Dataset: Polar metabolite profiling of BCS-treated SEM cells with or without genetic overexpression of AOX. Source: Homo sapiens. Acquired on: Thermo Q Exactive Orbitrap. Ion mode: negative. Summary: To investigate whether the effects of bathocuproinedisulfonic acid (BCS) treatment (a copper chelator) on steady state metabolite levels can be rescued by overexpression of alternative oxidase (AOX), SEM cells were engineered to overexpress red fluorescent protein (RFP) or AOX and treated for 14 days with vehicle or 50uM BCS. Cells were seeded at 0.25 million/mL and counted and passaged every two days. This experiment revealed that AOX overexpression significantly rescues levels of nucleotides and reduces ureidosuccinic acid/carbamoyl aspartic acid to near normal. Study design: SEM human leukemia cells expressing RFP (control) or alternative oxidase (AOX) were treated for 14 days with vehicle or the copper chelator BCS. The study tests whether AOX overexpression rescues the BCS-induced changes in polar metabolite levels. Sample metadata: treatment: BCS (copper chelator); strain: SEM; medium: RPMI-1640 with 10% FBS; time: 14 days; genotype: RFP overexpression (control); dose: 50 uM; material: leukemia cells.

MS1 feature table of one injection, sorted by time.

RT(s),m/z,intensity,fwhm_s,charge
692,257.981,1.2e5,4,-
692,235.046,7.2e4,12,-
692,146.025,7.0e4,64,-
694,367.052,3.1e5,20,-
694,517.997,1.2e5,22,-
694,197.973,1.1e5,6,-
694,427.074,1.0e5,20,-
694,177.092,7.1e4,70,-
694,277.056,6.9e4,3,-
695,335.043,1.1e5,15,-
695,402.011,9.7e4,13,-
695,426.070,7.5e5,21,-
695,197.978,3.0e5,28,-
695,425.073,1.9e5,20,-
695,382.965,7.6e4,32,-
696,410.046,8.4e4,14,-
697,407.063,7.1e4,35,-
697,199.098,6.8e4,61,-
697,130.051,6.7e4,17,-
698,129.019,1.4e6,26,-
698,123.999,1.2e6,6,-
698,381.981,2.3e5,12,-
698,168.981,1.2e5,9,-
698,385.062,1.1e5,19,1
698,163.113,9.6e4,72,-
700,89.024,8.3e5,145,-
700,128.035,4.1e5,91,-
700,172.958,1.6e5,38,-
700,153.990,8.3e4,20,-
700,113.061,6.8e4,75,-
700,154.947,6.3e4,12,-
701,185.987,1.5e5,14,-
703,112.988,2.6e5,8,-
703,150.002,7.7e4,77,-
703,643.119,7.6e4,11,-
703,154.003,7.3e4,28,-
704,390.981,7.9e5,19,-
704,313.004,1.3e6,13,1
704,312.008,3.4e5,13,-
704,267.036,3.0e5,12,1
704,389.985,2.1e5,14,-
704,219.968,1.4e5,20,-
705,391.982,1.1e5,13,-
706,393.048,2.4e5,7,1
706,427.053,2.1e5,8,1
706,409.099,1.1e5,11,-
706,468.958,1.0e5,18,-
707,210.034,1.8e5,14,-
707,100.988,1.6e5,14,-
707,380.048,6.6e4,18,-
709,441.050,1.4e5,8,1
709,277.018,1.0e5,8,-
710,321.008,1.9e5,10,1
710,112.988,2.4e5,9,-
710,307.011,1.9e5,9,1
710,185.112,1.3e5,172,-
710,211.034,6.9e4,9,-
710,312.943,6.6e4,8,-
712,220.940,5.3e5,8,-
712,287.953,2.3e5,11,-
712,298.917,7.5e4,8,-
712,129.019,1.1e6,6,-
712,257.981,5.8e5,3,-
712,265.020,4.5e5,17,-
712,209.976,1.7e5,12,-
712,89.991,1.7e5,12,-
712,273.006,1.6e5,6,-
712,148.955,1.3e5,9,-
712,259.985,8.3e4,5,-
712,90.992,8.0e4,11,-
712,202.941,7.0e4,9,-
712,307.989,6.6e4,10,-
712,432.985,6.3e4,8,-
713,270.939,2.2e5,13,-
713,288.950,1.1e6,10,-
713,210.972,5.7e5,12,-
713,200.965,3.4e5,11,-
713,110.970,2.3e5,12,-
713,290.947,1.4e5,8,-
713,289.949,1.2e5,11,-
713,135.945,7.3e4,64,-
713,135.045,6.3e4,29,-
715,123.999,1.1e6,9,-
715,366.927,2.3e5,11,1
715,611.148,1.2e5,14,-
717,143.108,8.4e5,412,-
717,121.029,6.2e5,17,-
717,281.015,2.4e5,17,-
717,116.983,2.2e5,20,-
717,588.076,1.9e5,11,1
717,452.082,1.1e5,8,-
717,246.062,9.3e4,9,-
717,348.917,8.3e4,11,1
717,269.942,6.9e4,11,-
719,617.155,1.0e5,10,-
720,96.960,5.5e5,6,-
720,408.046,4.5e5,12,-
720,112.988,2.4e5,6,-
720,204.999,1.3e5,18,-
720,175.033,8.6e4,18,-
720,198.064,7.6e4,8,-
720,100.040,6.8e4,77,-
723,390.036,2.4e5,12,-
723,198.060,1.6e5,58,-
723,138.970,1.5e5,6,-
723,392.035,1.4e5,12,-
723,317.936,8.4e4,8,-
723,279.233,7.2e4,6,-
724,124.016,1.4e6,5,-
724,96.960,1.4e6,9,-
724,106.996,9.6e5,40,-
724,391.033,9.6e5,12,-
724,115.076,7.7e5,61,-
724,87.009,3.7e5,6,-
724,216.909,2.8e5,9,-
724,194.928,2.1e5,9,-
724,118.942,1.6e5,14,-
724,272.041,1.2e5,8,-
724,261.073,9.2e4,8,-
724,272.992,7.7e4,6,-
724,492.932,7.5e4,5,-
724,398.968,7.1e4,10,-
724,113.036,6.3e4,15,-
726,186.004,1.1e6,14,1
726,142.015,4.3e5,14,-
726,199.008,2.0e5,28,-
726,182.964,1.8e5,85,-
726,107.999,7.9e4,11,-
726,184.961,7.8e4,34,-
727,125.024,1.0e6,14,-
727,365.036,4.2e5,12,1
727,217.018,2.7e5,12,-
727,293.051,8.6e4,12,-
729,397.966,1.9e5,12,-
729,129.019,1.2e6,11,-
729,442.017,4.3e5,15,-
729,125.020,1.5e5,12,-
729,148.033,6.5e4,15,-
730,482.961,6.1e5,17,1
730,504.930,2.4e5,15,1
730,123.009,8.3e5,11,-
730,87.009,3.3e5,26,-
730,319.989,1.4e5,12,-
730,111.020,7.4e4,61,-
730,154.008,7.4e4,9,-
730,126.028,6.3e4,11,-
732,121.029,6.6e5,38,-
732,251.961,1.2e5,10,-
732,183.103,6.9e4,61,-
732,200.174,6.6e4,35,-
733,351.057,1.9e5,11,-
733,437.924,7.4e4,14,1
733,290.968,1.7e5,9,-
733,372.971,1.2e5,11,-
733,173.082,7.6e4,77,-
733,443.020,7.3e4,10,-
735,112.988,2.2e5,20,-
735,197.914,2.0e5,12,-
735,415.955,1.7e5,12,-
735,363.038,1.4e5,13,-
735,294.994,9.9e4,7,-
737,108.004,8.3e5,8,-
737,207.015,3.0e5,12,-
737,163.025,2.5e5,14,-
737,193.024,7.0e4,9,-
737,215.986,6.6e4,8,-
737,277.056,6.3e4,18,-
738,248.973,4.0e5,136,-
738,197.969,1.3e5,15,-
738,157.051,1.1e5,63,-
738,236.998,6.3e4,6,-
740,129.030,1.7e5,12,-
740,414.972,1.5e5,20,-
740,94.994,7.7e4,8,-
741,338.989,4.5e5,17,-
741,197.974,6.4e5,15,-
741,153.990,3.8e5,11,-
741,108.992,3.0e5,6,-
741,143.071,1.7e5,523,-
741,440.945,1.1e5,14,-
741,245.039,6.6e4,5,-
743,197.913,7.9e5,17,-
743,219.968,5.3e5,21,-
743,153.946,1.9e5,17,-
743,154.985,1.7e5,12,-
743,154.006,1.4e5,6,-
743,235.942,1.4e5,6,-
743,198.016,1.4e5,12,-
743,185.118,8.8e4,8,-
743,312.008,8.4e4,5,-
743,227.021,7.9e4,5,-
743,430.006,7.3e4,5,-
744,333.047,1.1e5,20,-
744,151.994,1.4e6,17,1
744,122.991,1.3e6,15,1
744,418.963,7.4e5,12,1
744,136.994,5.6e5,15,-
744,135.986,4.6e5,15,-
744,125.995,3.3e5,15,-
744,168.984,3.1e5,15,-
